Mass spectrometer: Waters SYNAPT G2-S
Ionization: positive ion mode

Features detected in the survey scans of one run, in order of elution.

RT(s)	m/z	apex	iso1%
329	459.128	4.6e2	-
329	408.133	3.8e2	-
329	103.956	2.5e2	-
333	477.172	1.7e3	-
333	345.180	7.8e2	-
333	287.917	4.7e2	-
333	178.123	2.6e2	-
337	295.154	1.1e3	-
337	305.185	1.1e3	-
337	405.113	9.8e2	-
337	373.147	9.2e2	-
337	331.999	5.3e2	-
337	197.917	3.6e2	-
337	270.904	3.3e2	-
337	221.079	3.0e2	-
342	384.147	1.1e3	-
345	486.233	2.3e3	30
345	201.129	2.2e3	-
345	269.136	1.8e3	-
345	447.129	1.6e3	-
345	145.065	1.3e3	-
345	345.187	1.2e3	-
349	369.153	1.5e3	-
349	363.104	1.5e3	-
349	360.183	6.9e2	-
353	185.133	2.1e3	-
353	165.070	2.0e3	-
353	203.107	1.8e3	-
353	229.157	1.7e3	-
353	283.205	1.4e3	-
353	473.199	1.1e3	-
353	209.117	1.0e3	-
353	217.084	9.0e2	-
353	215.108	4.5e2	-
357	137.060	2.2e3	-
357	247.133	1.6e3	-
357	217.123	1.2e3	-
357	245.117	1.0e3	-
357	205.086	8.3e2	-
357	461.141	5.4e2	-
362	247.094	2.3e3	-
362	411.199	2.3e3	-
362	467.188	1.6e3	-
362	263.090	1.2e3	-
362	236.168	9.8e2	-
362	177.056	4.0e2	-
365	427.157	2.1e3	-
365	241.195	1.2e3	-
365	499.214	8.7e2	-
365	523.249	7.5e2	-
365	379.174	6.3e2	-
370	105.071	2.3e3	-
370	203.070	1.4e3	-
370	311.145	1.1e3	-
370	545.233	9.3e2	-
370	291.156	6.7e2	-
370	173.079	5.3e2	-
374	273.221	2.3e3	-
374	261.148	2.3e3	-
374	187.149	1.9e3	-
374	107.086	1.9e3	-
374	279.093	8.7e2	-
374	243.139	6.7e2	-
374	227.180	5.4e2	-
377	195.138	2.4e3	-
377	372.274	1.9e3	-
377	251.179	1.7e3	-
377	177.128	1.6e3	-
377	149.133	1.4e3	-
377	231.138	9.3e2	-
382	207.102	2.2e3	-
382	147.045	2.1e3	-
382	175.112	1.9e3	-
382	305.175	1.3e3	-
382	155.086	1.3e3	-
382	197.132	1.2e3	-
382	471.221	1.1e3	-
382	203.144	9.8e2	-
382	189.128	9.7e2	-
382	137.096	8.9e2	-
386	441.172	1.6e3	-
386	331.189	1.1e3	-
386	501.206	7.3e2	-
390	152.062	2.3e3	-
390	481.203	2.0e3	-
390	375.177	2.0e3	-
390	153.070	1.9e3	-
390	180.102	1.9e3	-
390	353.156	1.9e3	-
390	205.122	1.4e3	-
390	163.112	1.0e3	-
390	135.081	1.0e3	-
390	329.174	1.0e3	-
390	147.081	9.3e2	-
394	531.219	2.3e3	-
394	316.158	1.8e3	-
394	277.216	1.8e3	-
394	333.205	1.3e3	-
394	425.176	1.0e3	-
394	363.179	8.6e2	-
394	166.086	7.7e2	-
394	551.241	6.8e2	-
399	109.102	1.4e3	-
399	339.179	9.9e2	-
399	307.152	8.2e2	-
399	351.179	6.5e2	-
402	147.117	2.0e3	-
402	263.163	1.7e3	-
402	207.175	1.6e3	-
402	475.192	1.2e3	-
402	275.201	1.1e3	-
402	307.189	1.0e3	-
402	553.260	1.0e3	-
402	377.230	6.0e2	-
402	375.215	4.4e2	-
406	443.188	2.3e3	-
406	173.133	2.2e3	-
406	199.149	2.1e3	-
406	221.154	2.0e3	-
406	119.086	1.9e3	-
406	483.219	1.9e3	-
406	227.143	1.8e3	-
406	371.258	1.7e3	-
406	157.101	1.6e3	-
406	273.185	1.6e3	-
406	193.123	1.5e3	-
406	207.138	1.5e3	-
406	353.248	1.5e3	-
406	309.168	1.4e3	-
406	129.070	1.3e3	-
406	509.235	1.1e3	-
406	393.224	9.4e2	-
406	465.138	9.1e2	-
406	239.180	8.6e2	-
411	321.204	1.5e3	-
411	593.325	1.5e3	-
411	339.268	1.5e3	-
411	425.213	1.3e3	-
411	175.148	1.3e3	-
411	649.350	1.0e3	-
411	360.186	9.5e2	-
411	537.264	9.3e2	-
411	191.143	7.7e2	-
411	325.200	7.7e2	-
411	395.241	7.0e2	-
411	291.194	4.5e2	-
414	323.183	1.8e3	-
414	265.179	1.8e3	-
414	457.178	1.3e3	-
414	365.194	1.1e3	-
414	249.185	9.0e2	-
419	172.976	1.9e3	-
419	232.997	1.4e3	-
419	243.210	1.4e3	-
419	455.225	1.3e3	-
419	309.203	9.7e2	-
419	541.296	6.5e2	-
423	233.154	2.0e3	-
423	523.251	1.9e3	-
423	215.179	1.7e3	-
423	347.183	9.8e2	-
423	247.131	7.2e2	-
423	343.190	5.5e2	-
423	182.058	3.8e2	-
427	300.200	2.1e3	-
427	163.149	1.6e3	-
427	331.189	1.3e3	-
427	523.288	5.0e2	-
427	287.101	4.7e2	-
427	339.157	4.0e2	-
427	167.918	3.8e2	-
431	203.180	1.8e3	-
431	515.225	1.6e3	-
431	467.224	9.8e2	-
431	519.256	9.3e2	-
431	117.960	9.1e2	-
431	493.239	8.7e2	-
431	469.240	8.2e2	-
431	207.111	5.1e2	-
431	303.231	4.6e2	-
431	156.891	2.7e2	-
434	308.208	5.7e2	-
434	241.194	3.7e2	-
434	505.278	3.2e2	-
434	333.206	3.2e2	-
434	153.067	2.9e2	-
439	115.965	1.9e3	-
439	289.178	4.8e2	-
439	343.171	4.7e2	-
439	185.115	3.2e2	-
439	481.277	3.1e2	-
442	271.188	2.1e3	-
442	495.254	6.6e2	-
442	209.153	2.9e2	-
442	181.122	2.1e2	-
447	419.204	9.8e2	-
447	361.196	3.4e2	-
451	405.224	9.3e2	-
451	399.326	7.3e2	-
451	479.260	7.1e2	-
